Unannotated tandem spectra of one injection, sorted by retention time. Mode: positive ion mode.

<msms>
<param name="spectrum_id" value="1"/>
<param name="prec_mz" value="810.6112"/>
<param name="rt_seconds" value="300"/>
<ms2>
<pt m_z="606.638" ab="100"/>
<pt m_z="550.669" ab="63"/>
<pt m_z="552.672" ab="51"/>
<pt m_z="176.877" ab="41"/>
<pt m_z="508.659" ab="41"/>
<pt m_z="590.603" ab="41"/>
<pt m_z="650.645" ab="41"/>
<pt m_z="452.684" ab="31"/>
<pt m_z="570.703" ab="31"/>
<pt m_z="688.606" ab="31"/>
<pt m_z="454.702" ab="20"/>
<pt m_z="470.728" ab="20"/>
<pt m_z="472.737" ab="20"/>
<pt m_z="526.617" ab="20"/>
</ms2>
</msms>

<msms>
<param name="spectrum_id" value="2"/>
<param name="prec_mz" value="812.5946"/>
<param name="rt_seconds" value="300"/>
<ms2>
<pt m_z="590.606" ab="100"/>
<pt m_z="510.652" ab="81"/>
<pt m_z="608.637" ab="69"/>
<pt m_z="688.580" ab="62"/>
<pt m_z="176.873" ab="26"/>
<pt m_z="592.599" ab="26"/>
<pt m_z="606.635" ab="26"/>
<pt m_z="552.679" ab="19"/>
<pt m_z="554.683" ab="19"/>
<pt m_z="593.612" ab="19"/>
<pt m_z="646.576" ab="19"/>
<pt m_z="706.625" ab="19"/>
<pt m_z="178.873" ab="13"/>
<pt m_z="452.687" ab="13"/>
</ms2>
</msms>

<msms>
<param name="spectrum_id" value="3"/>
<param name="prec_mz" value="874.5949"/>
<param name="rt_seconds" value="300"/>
<ms2>
<pt m_z="688.580" ab="100"/>
<pt m_z="690.580" ab="97"/>
<pt m_z="646.573" ab="77"/>
<pt m_z="706.603" ab="36"/>
<pt m_z="608.634" ab="36"/>
<pt m_z="590.606" ab="34"/>
<pt m_z="592.599" ab="29"/>
<pt m_z="176.877" ab="23"/>
<pt m_z="591.604" ab="18"/>
<pt m_z="610.629" ab="18"/>
<pt m_z="652.622" ab="18"/>
<pt m_z="178.875" ab="12"/>
<pt m_z="572.705" ab="12"/>
<pt m_z="618.589" ab="12"/>
</ms2>
</msms>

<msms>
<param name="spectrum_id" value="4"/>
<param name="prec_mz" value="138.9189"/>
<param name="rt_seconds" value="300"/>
<ms2>
<pt m_z="40.965" ab="100"/>
<pt m_z="94.932" ab="27"/>
</ms2>
</msms>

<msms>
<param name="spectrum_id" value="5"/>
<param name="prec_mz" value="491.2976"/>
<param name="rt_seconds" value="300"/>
<ms2>
<pt m_z="491.293" ab="100"/>
<pt m_z="136.940" ab="1"/>
<pt m_z="456.688" ab="1"/>
<pt m_z="489.759" ab="1"/>
</ms2>
</msms>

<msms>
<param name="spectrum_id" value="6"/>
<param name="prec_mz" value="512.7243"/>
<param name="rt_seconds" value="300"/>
<ms2>
<pt m_z="491.300" ab="100"/>
<pt m_z="176.873" ab="16"/>
<pt m_z="136.942" ab="7"/>
<pt m_z="316.785" ab="7"/>
<pt m_z="178.877" ab="5"/>
<pt m_z="314.792" ab="5"/>
<pt m_z="218.946" ab="3"/>
<pt m_z="370.752" ab="3"/>
<pt m_z="414.725" ab="2"/>
<pt m_z="415.088" ab="2"/>
<pt m_z="111.116" ab="1"/>
<pt m_z="180.869" ab="1"/>
<pt m_z="189.011" ab="1"/>
<pt m_z="218.827" ab="1"/>
</ms2>
</msms>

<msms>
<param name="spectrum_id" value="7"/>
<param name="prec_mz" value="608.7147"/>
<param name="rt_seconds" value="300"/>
<ms2>
<pt m_z="176.877" ab="100"/>
<pt m_z="314.787" ab="89"/>
<pt m_z="412.758" ab="67"/>
<pt m_z="178.873" ab="27"/>
<pt m_z="454.693" ab="21"/>
<pt m_z="452.693" ab="14"/>
<pt m_z="510.664" ab="14"/>
<pt m_z="94.939" ab="7"/>
<pt m_z="138.921" ab="7"/>
<pt m_z="316.777" ab="7"/>
<pt m_z="552.682" ab="7"/>
<pt m_z="592.613" ab="7"/>
<pt m_z="96.928" ab="6"/>
<pt m_z="136.942" ab="6"/>
</ms2>
</msms>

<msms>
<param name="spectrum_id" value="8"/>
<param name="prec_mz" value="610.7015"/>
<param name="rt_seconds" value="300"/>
<ms2>
<pt m_z="370.755" ab="100"/>
<pt m_z="176.875" ab="46"/>
<pt m_z="178.875" ab="24"/>
<pt m_z="314.794" ab="24"/>
<pt m_z="316.790" ab="24"/>
<pt m_z="414.773" ab="18"/>
<pt m_z="221.084" ab="12"/>
<pt m_z="234.924" ab="12"/>
<pt m_z="281.056" ab="12"/>
<pt m_z="355.073" ab="12"/>
<pt m_z="356.072" ab="12"/>
<pt m_z="412.770" ab="12"/>
<pt m_z="454.696" ab="12"/>
<pt m_z="96.928" ab="6"/>
</ms2>
</msms>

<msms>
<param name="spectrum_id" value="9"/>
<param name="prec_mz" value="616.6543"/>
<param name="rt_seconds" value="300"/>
<ms2>
<pt m_z="176.875" ab="100"/>
<pt m_z="396.780" ab="66"/>
<pt m_z="454.690" ab="53"/>
<pt m_z="314.847" ab="40"/>
<pt m_z="178.875" ab="26"/>
<pt m_z="316.782" ab="26"/>
<pt m_z="330.813" ab="26"/>
<pt m_z="370.757" ab="26"/>
<pt m_z="398.775" ab="26"/>
<pt m_z="416.751" ab="26"/>
<pt m_z="456.697" ab="26"/>
<pt m_z="510.658" ab="26"/>
<pt m_z="599.230" ab="26"/>
<pt m_z="278.872" ab="13"/>
</ms2>
</msms>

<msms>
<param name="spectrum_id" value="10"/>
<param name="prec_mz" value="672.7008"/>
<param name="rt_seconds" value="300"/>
<ms2>
<pt m_z="370.749" ab="100"/>
<pt m_z="452.696" ab="71"/>
<pt m_z="468.724" ab="62"/>
<pt m_z="412.758" ab="32"/>
<pt m_z="414.751" ab="26"/>
<pt m_z="176.879" ab="19"/>
<pt m_z="178.873" ab="19"/>
<pt m_z="314.784" ab="19"/>
<pt m_z="372.760" ab="19"/>
<pt m_z="470.731" ab="19"/>
<pt m_z="550.679" ab="19"/>
<pt m_z="316.785" ab="13"/>
<pt m_z="416.759" ab="13"/>
<pt m_z="512.747" ab="13"/>
</ms2>
</msms>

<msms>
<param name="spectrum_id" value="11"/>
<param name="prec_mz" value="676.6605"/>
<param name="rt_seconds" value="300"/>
<ms2>
<pt m_z="508.659" ab="100"/>
<pt m_z="454.693" ab="52"/>
<pt m_z="176.877" ab="18"/>
<pt m_z="452.699" ab="17"/>
<pt m_z="510.668" ab="14"/>
<pt m_z="552.669" ab="11"/>
<pt m_z="370.755" ab="7"/>
<pt m_z="472.718" ab="7"/>
<pt m_z="372.741" ab="4"/>
<pt m_z="374.743" ab="4"/>
<pt m_z="414.765" ab="4"/>
<pt m_z="416.762" ab="4"/>
<pt m_z="456.685" ab="4"/>
<pt m_z="470.734" ab="4"/>
</ms2>
</msms>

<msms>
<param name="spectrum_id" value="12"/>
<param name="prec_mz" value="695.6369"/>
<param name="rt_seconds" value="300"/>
<ms2>
<pt m_z="176.871" ab="100"/>
<pt m_z="454.693" ab="80"/>
<pt m_z="372.754" ab="40"/>
<pt m_z="452.696" ab="40"/>
<pt m_z="552.672" ab="40"/>
<pt m_z="94.937" ab="20"/>
<pt m_z="178.879" ab="20"/>
<pt m_z="456.682" ab="20"/>
<pt m_z="472.718" ab="20"/>
<pt m_z="493.776" ab="20"/>
<pt m_z="676.238" ab="20"/>
<pt m_z="176.997" ab="17"/>
<pt m_z="180.046" ab="17"/>
<pt m_z="194.920" ab="17"/>
</ms2>
</msms>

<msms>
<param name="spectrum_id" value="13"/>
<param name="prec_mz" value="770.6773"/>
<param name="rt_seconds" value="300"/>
<ms2>
<pt m_z="550.666" ab="100"/>
<pt m_z="468.727" ab="84"/>
<pt m_z="566.698" ab="60"/>
<pt m_z="512.740" ab="34"/>
<pt m_z="176.877" ab="31"/>
<pt m_z="568.694" ab="21"/>
<pt m_z="414.765" ab="17"/>
<pt m_z="452.699" ab="17"/>
<pt m_z="648.650" ab="17"/>
<pt m_z="412.761" ab="12"/>
<pt m_z="470.725" ab="12"/>
<pt m_z="510.718" ab="12"/>
<pt m_z="178.869" ab="8"/>
<pt m_z="314.792" ab="8"/>
</ms2>
</msms>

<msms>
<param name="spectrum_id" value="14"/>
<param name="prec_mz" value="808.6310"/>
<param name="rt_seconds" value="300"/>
<ms2>
<pt m_z="550.662" ab="100"/>
<pt m_z="591.611" ab="73"/>
<pt m_z="176.877" ab="63"/>
<pt m_z="648.654" ab="63"/>
<pt m_z="592.596" ab="49"/>
<pt m_z="566.712" ab="39"/>
<pt m_z="568.700" ab="39"/>
<pt m_z="606.638" ab="39"/>
<pt m_z="468.743" ab="29"/>
<pt m_z="470.725" ab="29"/>
<pt m_z="452.702" ab="19"/>
<pt m_z="512.728" ab="19"/>
<pt m_z="552.692" ab="19"/>
<pt m_z="593.095" ab="19"/>
</ms2>
</msms>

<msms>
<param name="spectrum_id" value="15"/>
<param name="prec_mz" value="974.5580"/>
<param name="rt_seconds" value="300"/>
<ms2>
<pt m_z="746.534" ab="100"/>
<pt m_z="728.514" ab="81"/>
<pt m_z="744.547" ab="48"/>
<pt m_z="730.514" ab="35"/>
<pt m_z="176.877" ab="28"/>
<pt m_z="591.590" ab="28"/>
<pt m_z="788.546" ab="28"/>
<pt m_z="790.540" ab="28"/>
<pt m_z="178.871" ab="21"/>
<pt m_z="550.675" ab="21"/>
<pt m_z="692.579" ab="21"/>
<pt m_z="748.540" ab="21"/>
<pt m_z="568.690" ab="14"/>
<pt m_z="592.620" ab="14"/>
</ms2>
</msms>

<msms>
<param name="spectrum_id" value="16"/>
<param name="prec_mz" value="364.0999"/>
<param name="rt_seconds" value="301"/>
<ms2>
<pt m_z="94.932" ab="100"/>
<pt m_z="97.019" ab="100"/>
<pt m_z="111.059" ab="100"/>
<pt m_z="114.113" ab="100"/>
<pt m_z="186.075" ab="100"/>
<pt m_z="244.059" ab="100"/>
</ms2>
</msms>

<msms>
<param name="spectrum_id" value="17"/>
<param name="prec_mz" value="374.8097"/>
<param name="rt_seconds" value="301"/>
<ms2>
<pt m_z="176.875" ab="100"/>
<pt m_z="178.875" ab="16"/>
<pt m_z="180.874" ab="2"/>
</ms2>
</msms>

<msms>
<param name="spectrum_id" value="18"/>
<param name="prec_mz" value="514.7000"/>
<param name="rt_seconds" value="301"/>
<ms2>
<pt m_z="176.873" ab="100"/>
<pt m_z="178.877" ab="16"/>
<pt m_z="314.789" ab="16"/>
<pt m_z="316.789" ab="11"/>
<pt m_z="318.924" ab="11"/>
<pt m_z="372.740" ab="11"/>
<pt m_z="452.705" ab="11"/>
<pt m_z="94.939" ab="5"/>
<pt m_z="136.945" ab="5"/>
<pt m_z="99.120" ab="5"/>
<pt m_z="160.904" ab="5"/>
<pt m_z="163.113" ab="5"/>
<pt m_z="176.998" ab="5"/>
<pt m_z="179.097" ab="5"/>
</ms2>
</msms>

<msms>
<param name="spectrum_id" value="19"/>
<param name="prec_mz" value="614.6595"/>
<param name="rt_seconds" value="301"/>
<ms2>
<pt m_z="452.699" ab="100"/>
<pt m_z="508.662" ab="100"/>
<pt m_z="176.877" ab="80"/>
<pt m_z="454.695" ab="80"/>
<pt m_z="292.846" ab="40"/>
<pt m_z="314.844" ab="40"/>
<pt m_z="358.069" ab="40"/>
<pt m_z="372.749" ab="40"/>
<pt m_z="446.685" ab="40"/>
<pt m_z="178.879" ab="20"/>
<pt m_z="316.772" ab="20"/>
<pt m_z="318.894" ab="20"/>
<pt m_z="358.803" ab="20"/>
<pt m_z="370.760" ab="20"/>
</ms2>
</msms>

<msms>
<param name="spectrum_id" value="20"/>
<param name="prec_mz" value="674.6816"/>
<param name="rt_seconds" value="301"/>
<ms2>
<pt m_z="452.690" ab="100"/>
<pt m_z="550.668" ab="50"/>
<pt m_z="454.695" ab="31"/>
<pt m_z="372.759" ab="25"/>
<pt m_z="176.877" ab="19"/>
<pt m_z="470.737" ab="19"/>
<pt m_z="178.879" ab="13"/>
<pt m_z="370.752" ab="13"/>
<pt m_z="414.764" ab="13"/>
<pt m_z="552.652" ab="13"/>
<pt m_z="576.616" ab="13"/>
<pt m_z="318.778" ab="6"/>
<pt m_z="374.737" ab="6"/>
<pt m_z="374.838" ab="6"/>
</ms2>
</msms>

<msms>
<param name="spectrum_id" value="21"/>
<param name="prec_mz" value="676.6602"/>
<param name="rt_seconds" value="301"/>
<ms2>
<pt m_z="508.659" ab="100"/>
<pt m_z="454.698" ab="61"/>
<pt m_z="452.699" ab="36"/>
<pt m_z="176.877" ab="28"/>
<pt m_z="552.669" ab="23"/>
<pt m_z="510.658" ab="15"/>
<pt m_z="178.875" ab="8"/>
<pt m_z="372.749" ab="5"/>
<pt m_z="374.740" ab="5"/>
<pt m_z="456.693" ab="5"/>
<pt m_z="550.675" ab="5"/>
<pt m_z="314.777" ab="3"/>
<pt m_z="316.782" ab="3"/>
<pt m_z="318.786" ab="3"/>
</ms2>
</msms>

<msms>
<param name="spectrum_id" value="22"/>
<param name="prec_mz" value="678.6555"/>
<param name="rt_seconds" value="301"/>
<ms2>
<pt m_z="510.658" ab="100"/>
<pt m_z="508.665" ab="20"/>
<pt m_z="454.692" ab="19"/>
<pt m_z="176.881" ab="13"/>
<pt m_z="456.696" ab="13"/>
<pt m_z="452.705" ab="7"/>
<pt m_z="554.676" ab="7"/>
<pt m_z="178.879" ab="3"/>
<pt m_z="314.777" ab="3"/>
<pt m_z="374.762" ab="3"/>
<pt m_z="472.709" ab="3"/>
<pt m_z="552.682" ab="3"/>
<pt m_z="96.929" ab="3"/>
<pt m_z="180.869" ab="3"/>
</ms2>
</msms>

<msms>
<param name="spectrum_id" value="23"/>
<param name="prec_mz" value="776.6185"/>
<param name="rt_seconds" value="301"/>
<ms2>
<pt m_z="590.606" ab="100"/>
<pt m_z="510.661" ab="37"/>
<pt m_z="608.647" ab="32"/>
<pt m_z="592.605" ab="26"/>
<pt m_z="176.875" ab="18"/>
<pt m_z="554.666" ab="14"/>
<pt m_z="454.689" ab="11"/>
<pt m_z="472.727" ab="11"/>
<pt m_z="508.656" ab="11"/>
<pt m_z="552.665" ab="11"/>
<pt m_z="610.632" ab="11"/>
<pt m_z="452.684" ab="7"/>
<pt m_z="591.617" ab="7"/>
<pt m_z="652.657" ab="7"/>
</ms2>
</msms>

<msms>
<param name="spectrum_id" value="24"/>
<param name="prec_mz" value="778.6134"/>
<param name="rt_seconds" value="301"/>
<ms2>
<pt m_z="592.609" ab="100"/>
<pt m_z="610.628" ab="25"/>
<pt m_z="590.616" ab="18"/>
<pt m_z="510.667" ab="15"/>
<pt m_z="512.660" ab="11"/>
<pt m_z="594.608" ab="11"/>
<pt m_z="176.879" ab="7"/>
<pt m_z="178.877" ab="7"/>
<pt m_z="456.702" ab="7"/>
<pt m_z="552.672" ab="7"/>
<pt m_z="554.666" ab="7"/>
<pt m_z="608.633" ab="7"/>
<pt m_z="454.695" ab="4"/>
<pt m_z="508.662" ab="4"/>
</ms2>
</msms>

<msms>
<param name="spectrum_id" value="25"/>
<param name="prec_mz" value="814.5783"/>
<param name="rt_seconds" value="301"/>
<ms2>
<pt m_z="592.595" ab="100"/>
<pt m_z="646.568" ab="89"/>
<pt m_z="690.564" ab="55"/>
<pt m_z="610.635" ab="44"/>
<pt m_z="590.602" ab="33"/>
<pt m_z="608.633" ab="33"/>
<pt m_z="648.560" ab="33"/>
<pt m_z="176.879" ab="22"/>
<pt m_z="550.724" ab="22"/>
<pt m_z="584.593" ab="22"/>
<pt m_z="178.873" ab="11"/>
<pt m_z="456.693" ab="11"/>
<pt m_z="496.756" ab="11"/>
<pt m_z="512.746" ab="11"/>
</ms2>
</msms>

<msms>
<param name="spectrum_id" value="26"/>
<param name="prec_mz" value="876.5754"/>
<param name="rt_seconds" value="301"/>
<ms2>
<pt m_z="646.565" ab="100"/>
<pt m_z="690.568" ab="80"/>
<pt m_z="648.564" ab="40"/>
<pt m_z="176.873" ab="14"/>
<pt m_z="592.619" ab="14"/>
<pt m_z="692.590" ab="14"/>
<pt m_z="590.609" ab="7"/>
<pt m_z="610.628" ab="7"/>
<pt m_z="628.572" ab="7"/>
<pt m_z="659.565" ab="7"/>
<pt m_z="660.550" ab="7"/>
<pt m_z="661.544" ab="7"/>
<pt m_z="708.606" ab="7"/>
<pt m_z="136.940" ab="3"/>
</ms2>
</msms>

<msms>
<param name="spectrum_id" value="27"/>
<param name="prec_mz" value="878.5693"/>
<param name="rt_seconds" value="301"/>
<ms2>
<pt m_z="648.557" ab="100"/>
<pt m_z="650.555" ab="30"/>
<pt m_z="646.561" ab="20"/>
<pt m_z="692.578" ab="20"/>
<pt m_z="694.577" ab="16"/>
<pt m_z="176.875" ab="12"/>
<pt m_z="594.584" ab="12"/>
<pt m_z="661.544" ab="12"/>
<pt m_z="610.597" ab="8"/>
<pt m_z="659.554" ab="8"/>
<pt m_z="660.550" ab="8"/>
<pt m_z="690.576" ab="8"/>
<pt m_z="178.880" ab="4"/>
<pt m_z="582.601" ab="4"/>
</ms2>
</msms>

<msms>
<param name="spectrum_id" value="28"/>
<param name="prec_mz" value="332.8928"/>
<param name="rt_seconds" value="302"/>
<ms2>
<pt m_z="136.940" ab="100"/>
<pt m_z="178.875" ab="10"/>
<pt m_z="176.881" ab="8"/>
<pt m_z="70.064" ab="3"/>
<pt m_z="118.054" ab="3"/>
<pt m_z="150.071" ab="3"/>
<pt m_z="313.253" ab="3"/>
<pt m_z="40.963" ab="2"/>
<pt m_z="80.050" ab="2"/>
<pt m_z="85.087" ab="2"/>
<pt m_z="86.100" ab="2"/>
<pt m_z="125.057" ab="2"/>
<pt m_z="127.031" ab="2"/>
<pt m_z="128.048" ab="2"/>
</ms2>
</msms>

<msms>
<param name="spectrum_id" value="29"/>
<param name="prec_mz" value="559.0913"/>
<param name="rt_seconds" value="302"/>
<ms2>
<pt m_z="559.093" ab="100"/>
<pt m_z="284.973" ab="92"/>
<pt m_z="307.011" ab="17"/>
<pt m_z="331.086" ab="12"/>
<pt m_z="521.123" ab="8"/>
<pt m_z="40.966" ab="4"/>
<pt m_z="176.879" ab="4"/>
<pt m_z="180.939" ab="4"/>
<pt m_z="220.967" ab="4"/>
<pt m_z="248.971" ab="4"/>
<pt m_z="266.965" ab="4"/>
<pt m_z="313.078" ab="4"/>
<pt m_z="354.774" ab="4"/>
<pt m_z="442.274" ab="4"/>
</ms2>
</msms>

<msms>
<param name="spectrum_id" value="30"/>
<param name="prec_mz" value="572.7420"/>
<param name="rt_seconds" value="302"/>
<ms2>
<pt m_z="284.976" ab="100"/>
<pt m_z="559.089" ab="100"/>
<pt m_z="176.877" ab="67"/>
<pt m_z="314.782" ab="67"/>
<pt m_z="178.871" ab="33"/>
<pt m_z="278.937" ab="33"/>
<pt m_z="376.796" ab="33"/>
<pt m_z="412.769" ab="33"/>
<pt m_z="559.239" ab="33"/>
<pt m_z="177.886" ab="29"/>
<pt m_z="178.231" ab="29"/>
<pt m_z="180.873" ab="29"/>
<pt m_z="232.929" ab="29"/>
<pt m_z="248.959" ab="29"/>
</ms2>
</msms>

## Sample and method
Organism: Haliotis discus hannai
Mass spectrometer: ABI Sciex 5600 TripleTOF
Study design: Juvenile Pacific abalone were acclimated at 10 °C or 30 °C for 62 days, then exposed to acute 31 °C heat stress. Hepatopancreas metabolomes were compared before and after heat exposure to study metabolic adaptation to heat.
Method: positive ion mode, HILIC
Acclimation: 30 °C for 62 days
Material: hepatopancreas
Treatment: 31 °C acute heat for 3 hours
Run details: chromatography: HILIC; Acquity UPLC BEH Amide (100 x 2.1mm, 1.7µm)
Study: Metabolomics Adaptation of Juvenile Pacific Abalone Haliotis discus hannai to Heat Stress
Accession: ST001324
